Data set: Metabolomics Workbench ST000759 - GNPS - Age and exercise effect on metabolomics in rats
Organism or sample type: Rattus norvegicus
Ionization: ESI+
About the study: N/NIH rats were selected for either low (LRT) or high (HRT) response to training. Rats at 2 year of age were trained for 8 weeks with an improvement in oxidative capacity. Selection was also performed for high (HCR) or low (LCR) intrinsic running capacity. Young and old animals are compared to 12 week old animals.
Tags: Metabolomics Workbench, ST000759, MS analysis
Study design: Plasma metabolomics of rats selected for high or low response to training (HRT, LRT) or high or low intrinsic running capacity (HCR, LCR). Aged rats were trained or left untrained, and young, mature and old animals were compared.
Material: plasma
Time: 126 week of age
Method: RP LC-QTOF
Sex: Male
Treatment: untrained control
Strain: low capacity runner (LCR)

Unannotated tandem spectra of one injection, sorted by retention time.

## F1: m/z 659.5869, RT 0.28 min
89.0560 : 47%
133.0797 : 96%
177.1027 : 49%
649.3420 : 45%
649.5425 : 49%
652.7459 : 56%
652.9482 : 74%
654.0349 : 24%
656.1525 : 84%
656.3558 : 100%

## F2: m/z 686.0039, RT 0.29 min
89.0614 : 43%
133.0854 : 85%
177.1118 : 45%
675.9863 : 36%
679.1908 : 43%
679.3885 : 64%
680.0527 : 33%
682.5941 : 64%
682.7961 : 100%
686.0033 : 78%

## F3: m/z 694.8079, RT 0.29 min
89.0609 : 42%
133.0856 : 70%
177.1105 : 36%
686.1360 : 31%
686.3996 : 100%
689.0677 : 30%
690.3932 : 53%
690.6448 : 40%
691.3986 : 26%
691.6002 : 39%

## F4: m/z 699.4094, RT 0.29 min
89.0609 : 22%
133.0850 : 39%
177.1109 : 21%
686.3816 : 12%
690.6403 : 16%
690.8845 : 14%
694.8975 : 24%
695.1506 : 22%
696.0186 : 17%
699.4143 : 100%

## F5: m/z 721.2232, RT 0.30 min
133.0858 : 100%
177.1103 : 57%
694.4207 : 52%
694.9199 : 58%
712.6562 : 52%
716.9106 : 52%
717.1612 : 45%
717.8181 : 47%
718.0154 : 54%
721.2250 : 93%

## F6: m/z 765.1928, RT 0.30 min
133.0847 : 23%
177.1115 : 12%
729.9345 : 38%
730.4301 : 24%
738.4454 : 100%
738.9495 : 65%
752.4224 : 14%
756.6754 : 11%
761.1822 : 17%
765.1952 : 33%

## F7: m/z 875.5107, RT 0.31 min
133.0851 : 8%
177.1101 : 5%
371.2295 : 4%
840.4968 : 22%
848.5135 : 8%
849.0114 : 100%
857.1890 : 6%
857.8551 : 6%
871.2579 : 6%
875.5142 : 62%

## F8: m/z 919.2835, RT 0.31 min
133.0854 : 24%
476.3037 : 17%
520.3354 : 18%
884.0273 : 18%
892.5274 : 100%
892.5643 : 25%
893.0332 : 68%
901.5504 : 22%
915.0380 : 16%
919.2830 : 29%

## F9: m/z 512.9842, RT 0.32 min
89.0569 : 45%
133.0802 : 70%
177.1039 : 35%
327.1858 : 20%
371.2108 : 21%
415.2344 : 24%
459.2583 : 25%
495.9366 : 61%
501.6120 : 96%
507.2877 : 100%

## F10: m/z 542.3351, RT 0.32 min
89.0610 : 42%
133.0860 : 70%
177.1116 : 37%
459.2780 : 24%
525.3076 : 50%
530.9833 : 91%
531.3173 : 24%
536.6588 : 100%
536.9921 : 30%
542.3347 : 91%

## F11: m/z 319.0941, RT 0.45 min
94.9309 : 8%
136.9405 : 12%
138.9386 : 20%
160.9025 : 2%
176.9280 : 3%
218.9465 : 5%
220.9407 : 13%
236.9162 : 8%
274.9092 : 9%
319.0948 : 100%

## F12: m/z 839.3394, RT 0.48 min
425.1351 : 46%
453.1658 : 100%
839.3360 : 12%

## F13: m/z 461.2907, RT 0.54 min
119.0857 : 48%
120.0884 : 27%
135.0792 : 14%
136.0829 : 7%
281.1374 : 6%
282.1435 : 8%
415.2113 : 10%
416.2144 : 100%

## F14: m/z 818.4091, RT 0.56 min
119.0856 : 12%
281.1378 : 6%
387.1801 : 28%
404.2065 : 16%
415.2116 : 100%
432.2376 : 49%
818.4113 : 31%

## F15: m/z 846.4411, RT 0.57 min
119.0855 : 14%
135.0804 : 5%
281.1384 : 11%
415.2104 : 100%
432.2370 : 46%
846.4398 : 20%

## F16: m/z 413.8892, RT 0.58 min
83.0890 : 10%
88.1109 : 40%
88.1163 : 50%
119.0829 : 64%
129.0561 : 24%
133.0643 : 55%
354.0036 : 100%

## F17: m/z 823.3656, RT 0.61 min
409.1619 : 18%
437.1927 : 100%
453.1693 : 6%
823.3719 : 37%

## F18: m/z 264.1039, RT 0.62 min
91.0555 : 18%
144.0547 : 6%
155.0170 : 19%
204.1179 : 5%
247.0786 : 100%
264.1063 : 8%

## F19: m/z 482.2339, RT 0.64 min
119.0847 : 18%
135.0797 : 22%
183.1748 : 16%
283.1653 : 24%
309.1288 : 27%
422.2198 : 69%
429.3314 : 19%
430.1968 : 35%
464.3211 : 19%
482.2335 : 100%

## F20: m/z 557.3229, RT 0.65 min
133.0829 : 9%
143.1165 : 100%
143.1538 : 26%
229.0567 : 8%
363.1326 : 10%
371.2227 : 9%
437.1876 : 12%
497.1982 : 63%
545.9891 : 8%
551.6688 : 12%

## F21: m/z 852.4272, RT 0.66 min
437.1920 : 100%
438.1965 : 99%

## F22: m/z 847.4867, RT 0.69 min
119.0857 : 15%
120.0889 : 4%
135.0805 : 4%
281.1385 : 8%
415.2111 : 100%
416.2154 : 97%
432.2380 : 41%
433.2420 : 41%

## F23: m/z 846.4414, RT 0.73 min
119.0856 : 11%
281.1382 : 8%
415.2103 : 100%
432.2373 : 30%
846.4394 : 14%

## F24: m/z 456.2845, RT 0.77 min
88.1130 : 70%
133.0845 : 3%
327.2018 : 4%
439.3246 : 17%
456.2863 : 100%

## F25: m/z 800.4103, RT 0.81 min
119.0854 : 10%
281.1378 : 7%
313.1188 : 13%
369.1828 : 52%
386.2083 : 29%
415.2105 : 100%
432.2379 : 26%
800.4129 : 29%

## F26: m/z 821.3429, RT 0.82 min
407.1373 : 12%
407.1827 : 45%
437.1930 : 66%
453.1679 : 100%

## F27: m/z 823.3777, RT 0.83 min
407.1860 : 7%
408.1879 : 12%
409.1662 : 66%
437.1929 : 100%
438.1961 : 19%
439.1989 : 10%
453.1679 : 34%
454.1714 : 20%
455.1684 : 37%
823.3752 : 79%

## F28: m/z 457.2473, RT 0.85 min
59.0623 : 55%
88.1138 : 100%
89.1173 : 32%
119.0845 : 23%
133.1007 : 16%
135.0841 : 12%
161.1300 : 42%
337.2065 : 41%
397.1208 : 11%
440.2696 : 18%

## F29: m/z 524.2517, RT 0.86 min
331.1307 : 12%
377.0909 : 5%
387.1923 : 8%
395.1008 : 17%
433.1518 : 7%
451.1635 : 100%
507.2261 : 8%
524.2582 : 24%

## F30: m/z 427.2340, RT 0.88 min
59.0633 : 22%
119.0871 : 6%
133.0878 : 2%
283.1740 : 3%
284.1761 : 4%
323.0193 : 3%
366.9739 : 3%
374.2801 : 2%
410.3184 : 10%
427.2352 : 100%

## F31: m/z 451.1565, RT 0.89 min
119.0855 : 6%
175.0150 : 6%
331.1305 : 17%
377.0931 : 13%
387.1897 : 8%
391.1689 : 10%
395.1016 : 25%
433.1534 : 7%
434.1795 : 16%
451.1617 : 100%

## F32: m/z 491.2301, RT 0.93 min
59.0632 : 17%
104.1105 : 1%
387.2620 : 2%
393.0859 : 2%
408.1825 : 4%
430.9810 : 3%
432.2155 : 1%
438.3212 : 4%
476.2690 : 1%
491.2323 : 100%

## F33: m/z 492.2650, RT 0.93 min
88.1128 : 30%
184.0748 : 4%
251.0473 : 3%
363.1695 : 5%
419.2343 : 3%
419.2550 : 2%
474.2929 : 2%
475.2260 : 3%
475.3004 : 12%
492.2601 : 100%

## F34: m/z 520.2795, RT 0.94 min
88.1132 : 32%
184.0762 : 3%
186.0767 : 5%
217.0960 : 6%
353.1861 : 5%
438.1743 : 5%
438.1978 : 6%
447.1718 : 13%
503.2306 : 82%
520.2797 : 100%

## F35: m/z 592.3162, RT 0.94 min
88.1131 : 26%
178.1164 : 2%
257.2460 : 1%
437.1873 : 2%
495.3881 : 3%
512.4083 : 21%
539.2557 : 2%
575.2700 : 2%
575.3969 : 2%
592.3206 : 100%

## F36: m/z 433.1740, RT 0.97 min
119.0852 : 26%
120.0898 : 13%
135.0805 : 10%
136.0849 : 5%
281.1384 : 6%
282.1393 : 7%
416.2130 : 100%
433.1750 : 11%

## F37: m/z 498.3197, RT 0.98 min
100.1146 : 19%
102.1290 : 12%
119.0869 : 4%
283.1744 : 3%
372.9724 : 7%
399.2400 : 5%
438.1991 : 7%
481.1740 : 4%
486.9474 : 4%
498.3134 : 100%

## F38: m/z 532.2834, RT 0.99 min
100.1135 : 13%
133.0857 : 7%
165.0911 : 4%
177.1107 : 4%
233.1895 : 8%
277.2165 : 12%
321.2412 : 5%
403.2284 : 21%
515.3571 : 68%
532.2804 : 100%

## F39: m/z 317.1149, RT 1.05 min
98.9747 : 2%
196.9130 : 2%
196.9510 : 3%
246.2250 : 1%
256.9636 : 13%
257.0014 : 1%
264.2400 : 4%
282.2494 : 16%
300.2598 : 9%
317.1143 : 100%

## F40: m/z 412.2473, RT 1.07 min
83.0872 : 11%
88.1126 : 8%
100.1140 : 81%
133.0660 : 4%
199.0992 : 4%
352.1660 : 4%
377.2988 : 6%
395.1735 : 4%
395.2697 : 4%
412.2464 : 100%

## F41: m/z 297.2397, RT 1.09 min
57.0730 : 7%
149.0224 : 100%
150.0262 : 99%
205.0877 : 8%
206.0885 : 17%
210.1655 : 4%
279.2305 : 18%
280.1620 : 48%
297.2418 : 32%

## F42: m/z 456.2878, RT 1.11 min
59.0629 : 6%
88.1135 : 6%
98.0965 : 1%
102.1257 : 1%
156.1382 : 11%
263.1264 : 2%
337.2101 : 1%
397.2007 : 3%
397.2284 : 1%
456.2824 : 100%

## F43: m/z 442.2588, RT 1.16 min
88.1124 : 5%
119.0861 : 10%
135.0814 : 5%
199.1102 : 6%
207.1001 : 6%
263.1260 : 28%
397.1987 : 100%
442.2559 : 48%

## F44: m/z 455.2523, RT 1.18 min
59.0627 : 44%
119.0835 : 3%
455.2544 : 100%

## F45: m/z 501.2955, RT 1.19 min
59.0629 : 22%
104.9942 : 1%
119.0890 : 2%
133.0626 : 1%
419.1780 : 8%
456.2661 : 4%
499.7224 : 2%
501.2943 : 100%

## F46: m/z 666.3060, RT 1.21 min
104.1092 : 3%
184.0725 : 20%
367.1944 : 13%
520.3361 : 7%
547.2118 : 3%
550.2538 : 8%
550.2924 : 3%
584.2856 : 5%
606.2853 : 37%
666.3050 : 100%

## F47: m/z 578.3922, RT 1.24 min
184.0732 : 15%
502.3293 : 6%
520.3396 : 100%
578.3916 : 14%

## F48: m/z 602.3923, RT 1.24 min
184.0738 : 12%
526.3295 : 6%
544.3394 : 100%
602.3915 : 14%

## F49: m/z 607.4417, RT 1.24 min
184.0728 : 11%
502.3292 : 6%
520.3386 : 100%
548.2230 : 11%

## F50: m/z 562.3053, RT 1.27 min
104.1076 : 12%
184.0717 : 8%
451.1731 : 8%
459.2035 : 17%
507.2596 : 11%
523.2203 : 9%
542.3218 : 43%
558.2861 : 11%
558.3011 : 14%
562.3010 : 100%

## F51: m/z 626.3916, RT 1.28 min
184.0729 : 8%
550.3267 : 5%
566.3081 : 4%
568.3379 : 100%
626.3932 : 17%

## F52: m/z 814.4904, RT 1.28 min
483.2449 : 17%
507.2511 : 16%
508.2438 : 13%
520.3316 : 7%
542.3260 : 100%
543.3259 : 53%
544.3337 : 12%
566.3194 : 63%
567.3194 : 31%
814.4847 : 80%

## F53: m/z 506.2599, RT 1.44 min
105.0707 : 22%
119.0490 : 4%
249.1135 : 13%
293.1022 : 5%
369.1716 : 14%
383.1446 : 6%
489.2271 : 100%
506.2551 : 34%

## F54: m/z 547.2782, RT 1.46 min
59.0627 : 11%
104.1069 : 13%
124.9986 : 5%
184.0732 : 100%
185.0764 : 23%
383.1434 : 8%
404.2381 : 5%
529.3472 : 43%
530.3792 : 29%
547.2822 : 84%

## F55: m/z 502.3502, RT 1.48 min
88.1142 : 1%
104.1078 : 2%
291.2321 : 3%
313.2722 : 4%
359.2081 : 6%
399.2461 : 3%
443.2738 : 23%
485.2900 : 2%
485.3458 : 16%
502.3516 : 100%

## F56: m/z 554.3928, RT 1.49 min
184.0734 : 18%
478.3268 : 8%
496.3384 : 100%
554.3923 : 14%

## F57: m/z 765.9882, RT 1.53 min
459.2477 : 25%
518.3213 : 100%
765.9850 : 24%

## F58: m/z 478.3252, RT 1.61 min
183.0406 : 4%
229.0013 : 9%
321.0257 : 4%
377.0927 : 4%
405.1215 : 6%
419.2556 : 4%
433.1523 : 5%
436.1731 : 17%
461.1841 : 30%
478.3278 : 100%

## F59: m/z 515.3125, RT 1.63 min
104.1075 : 7%
162.9454 : 2%
313.2719 : 2%
329.2068 : 2%
419.1884 : 2%
431.1880 : 3%
478.2611 : 2%
478.3286 : 11%
485.7751 : 5%
515.3117 : 100%

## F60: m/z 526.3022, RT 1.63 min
88.1137 : 11%
104.1071 : 12%
162.9475 : 6%
184.0732 : 6%
262.0825 : 5%
327.1975 : 7%
459.2471 : 11%
509.3970 : 10%
518.3209 : 45%
526.3041 : 100%

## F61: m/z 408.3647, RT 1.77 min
88.1102 : 8%
149.0230 : 59%
167.0325 : 14%
195.1213 : 31%
279.1583 : 18%
319.1880 : 11%
348.1889 : 5%
363.3218 : 10%
391.2884 : 34%
408.3669 : 100%

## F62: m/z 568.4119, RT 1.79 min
184.0726 : 32%
492.3418 : 5%
510.3535 : 100%
568.4073 : 18%

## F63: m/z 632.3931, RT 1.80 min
119.0851 : 4%
237.1638 : 3%
413.2042 : 3%
533.2830 : 3%
533.3420 : 5%
570.1672 : 3%
574.3748 : 5%
614.1669 : 5%
615.1706 : 3%
632.3918 : 100%

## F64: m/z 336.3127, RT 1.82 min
89.0606 : 21%
133.0853 : 9%
151.0962 : 100%
319.2851 : 50%
336.3168 : 56%

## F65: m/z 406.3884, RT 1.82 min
88.1133 : 100%
100.1116 : 6%
207.0303 : 7%
323.1856 : 4%
346.1862 : 4%
389.1794 : 9%
389.3590 : 4%
406.3848 : 92%

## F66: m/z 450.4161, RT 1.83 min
59.0606 : 4%
88.1131 : 79%
319.1916 : 4%
391.2411 : 3%
402.2331 : 6%
432.2840 : 6%
433.1533 : 31%
433.3386 : 8%
450.4112 : 100%

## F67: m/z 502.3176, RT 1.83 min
88.1134 : 28%
104.1080 : 11%
339.2826 : 11%
441.2400 : 5%
441.2599 : 7%
443.2536 : 100%
459.2457 : 45%
485.2877 : 20%

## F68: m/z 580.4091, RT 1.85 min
184.0724 : 12%
504.3431 : 7%
522.3532 : 100%
580.4048 : 17%

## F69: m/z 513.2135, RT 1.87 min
457.1501 : 100%
513.2131 : 37%

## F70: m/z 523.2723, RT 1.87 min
59.0631 : 16%
104.1076 : 17%
125.0007 : 4%
184.0730 : 61%
185.0762 : 17%
340.2832 : 5%
419.1940 : 5%
505.3463 : 41%
521.6959 : 7%
523.2707 : 100%

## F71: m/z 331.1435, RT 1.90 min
98.9856 : 5%
205.1038 : 9%
220.1249 : 69%
235.1474 : 100%
281.1158 : 4%
313.1335 : 11%
314.1360 : 5%
331.1441 : 15%

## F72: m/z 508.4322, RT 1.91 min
100.1143 : 30%
104.1072 : 10%
183.0432 : 12%
184.0788 : 17%
367.2857 : 11%
435.1697 : 38%
448.2707 : 12%
491.2275 : 40%
491.2771 : 12%
508.4384 : 100%

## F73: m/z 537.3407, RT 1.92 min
183.0459 : 2%
229.0019 : 7%
230.0073 : 2%
393.2176 : 2%
393.2352 : 4%
435.1704 : 11%
436.1681 : 17%
477.1819 : 13%
492.2382 : 8%
537.3371 : 100%

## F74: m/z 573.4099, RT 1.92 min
59.0632 : 11%
89.0644 : 6%
133.0867 : 6%
177.1077 : 6%
372.2377 : 9%
373.2331 : 22%
374.2356 : 20%
457.1462 : 28%
513.2067 : 20%
573.4136 : 100%

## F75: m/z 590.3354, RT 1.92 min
100.1122 : 4%
183.0407 : 5%
229.0020 : 17%
379.1049 : 4%
435.1677 : 79%
473.2664 : 4%
491.2291 : 15%
532.3358 : 10%
590.3330 : 100%

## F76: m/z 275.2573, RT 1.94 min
59.0630 : 12%
88.1191 : 11%
113.9513 : 53%
131.9598 : 23%
154.9795 : 100%
155.0131 : 10%
162.0062 : 10%
215.0356 : 24%
256.9649 : 59%
258.1364 : 20%

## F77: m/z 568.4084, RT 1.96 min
184.0732 : 14%
492.3432 : 8%
510.3545 : 100%
568.4059 : 15%

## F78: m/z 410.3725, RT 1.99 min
59.0632 : 31%
88.1152 : 2%
149.0232 : 1%
165.0876 : 2%
177.0937 : 1%
219.1393 : 1%
223.1393 : 2%
351.1944 : 2%
375.2501 : 4%
410.3735 : 100%

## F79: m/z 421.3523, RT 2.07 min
89.0619 : 14%
133.0856 : 21%
177.1095 : 7%
198.9588 : 10%
239.1509 : 64%
240.9935 : 8%
255.1437 : 6%
301.0061 : 14%
361.2243 : 47%
421.3486 : 100%

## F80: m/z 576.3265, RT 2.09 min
88.1139 : 29%
119.0865 : 27%
133.0648 : 6%
263.1284 : 11%
307.1186 : 3%
397.2009 : 10%
411.1791 : 7%
531.2737 : 64%
576.3253 : 100%

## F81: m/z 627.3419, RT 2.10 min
97.0772 : 41%
139.1244 : 7%
184.0755 : 2%
531.2796 : 2%
532.2711 : 5%
545.3293 : 3%
565.4197 : 7%
610.2592 : 4%
610.2914 : 3%
627.3407 : 100%

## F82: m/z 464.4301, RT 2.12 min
88.1130 : 80%
171.1363 : 4%
207.0313 : 3%
223.0620 : 4%
292.3011 : 14%
310.3133 : 7%
390.2886 : 4%
446.2977 : 13%
464.4287 : 100%

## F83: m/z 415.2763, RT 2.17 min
295.1936 : 100%
355.2139 : 21%
355.2504 : 6%
415.2801 : 22%

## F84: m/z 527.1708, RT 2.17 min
184.0734 : 14%
185.0764 : 6%
186.0765 : 8%
187.0807 : 2%
454.1299 : 5%
457.1479 : 8%
471.1078 : 6%
509.3685 : 2%
510.1875 : 38%
527.1697 : 100%

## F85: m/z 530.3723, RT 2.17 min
341.3061 : 10%
347.3146 : 4%
471.2996 : 35%
530.3772 : 100%

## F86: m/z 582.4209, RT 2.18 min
184.0731 : 31%
506.3562 : 6%
524.3702 : 100%
582.4226 : 17%

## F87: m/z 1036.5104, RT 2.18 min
397.1996 : 4%
531.2725 : 100%
548.2984 : 40%
1036.5089 : 43%

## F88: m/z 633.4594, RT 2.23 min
102.1282 : 3%
355.2813 : 3%
573.4153 : 62%
633.4525 : 100%

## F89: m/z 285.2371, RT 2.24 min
88.1130 : 9%
142.0895 : 9%
164.9994 : 8%
181.0145 : 38%
201.1232 : 18%
229.0091 : 9%
240.1367 : 9%
256.2630 : 26%
268.1264 : 26%
285.2351 : 100%

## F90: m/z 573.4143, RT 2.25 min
317.1822 : 4%
453.1837 : 50%
487.2736 : 3%
513.2062 : 2%
513.2236 : 2%
513.2436 : 3%
514.2932 : 3%
543.3378 : 3%
554.3455 : 4%
573.4182 : 100%

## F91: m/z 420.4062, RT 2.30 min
88.1132 : 100%
171.1366 : 46%
237.0752 : 7%
313.0031 : 13%
325.0399 : 18%
355.0720 : 23%
371.0980 : 21%
385.3091 : 9%
403.3096 : 16%
420.4055 : 74%

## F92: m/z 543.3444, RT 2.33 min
104.1076 : 6%
162.9454 : 1%
341.3034 : 3%
447.2151 : 1%
459.2169 : 4%
503.2440 : 2%
506.2899 : 2%
506.3601 : 10%
513.8060 : 6%
543.3432 : 100%

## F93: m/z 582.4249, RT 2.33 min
184.0732 : 11%
506.3598 : 9%
524.3696 : 100%
582.4236 : 13%

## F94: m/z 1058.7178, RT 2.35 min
524.3684 : 4%
546.3479 : 2%
797.0354 : 1%
1047.7310 : 18%
1058.7168 : 100%

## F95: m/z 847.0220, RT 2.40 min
104.1074 : 25%
487.2772 : 21%
524.3699 : 50%
525.3711 : 18%
546.3508 : 90%
547.3581 : 34%
816.0143 : 91%
816.5208 : 8%
817.0186 : 50%
847.0242 : 100%

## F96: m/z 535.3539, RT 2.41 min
104.1075 : 9%
184.0732 : 12%
341.3097 : 6%
414.9455 : 5%
487.2795 : 35%
490.3133 : 7%
506.3601 : 18%
524.3726 : 75%
526.3438 : 5%
535.3543 : 100%

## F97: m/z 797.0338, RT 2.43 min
104.1080 : 4%
184.0747 : 5%
487.2819 : 24%
506.3574 : 8%
524.3687 : 73%
546.3523 : 100%
785.4345 : 7%
797.0365 : 88%

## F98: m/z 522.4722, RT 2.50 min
88.1131 : 34%
184.0731 : 11%
277.1852 : 3%
379.0984 : 7%
434.1565 : 4%
435.1682 : 5%
459.2238 : 5%
504.3340 : 4%
505.2337 : 5%
522.4740 : 100%

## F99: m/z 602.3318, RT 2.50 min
100.1134 : 32%
324.2858 : 10%
377.0986 : 12%
433.1533 : 100%
468.2108 : 15%
481.1908 : 12%
482.1659 : 30%
498.1164 : 9%
541.2205 : 59%
542.2667 : 19%

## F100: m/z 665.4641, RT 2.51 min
100.1131 : 19%
184.0728 : 3%
219.1708 : 4%
447.1687 : 6%
525.1893 : 4%
544.1993 : 5%
581.2424 : 7%
637.3033 : 11%
638.3037 : 7%
665.4611 : 100%
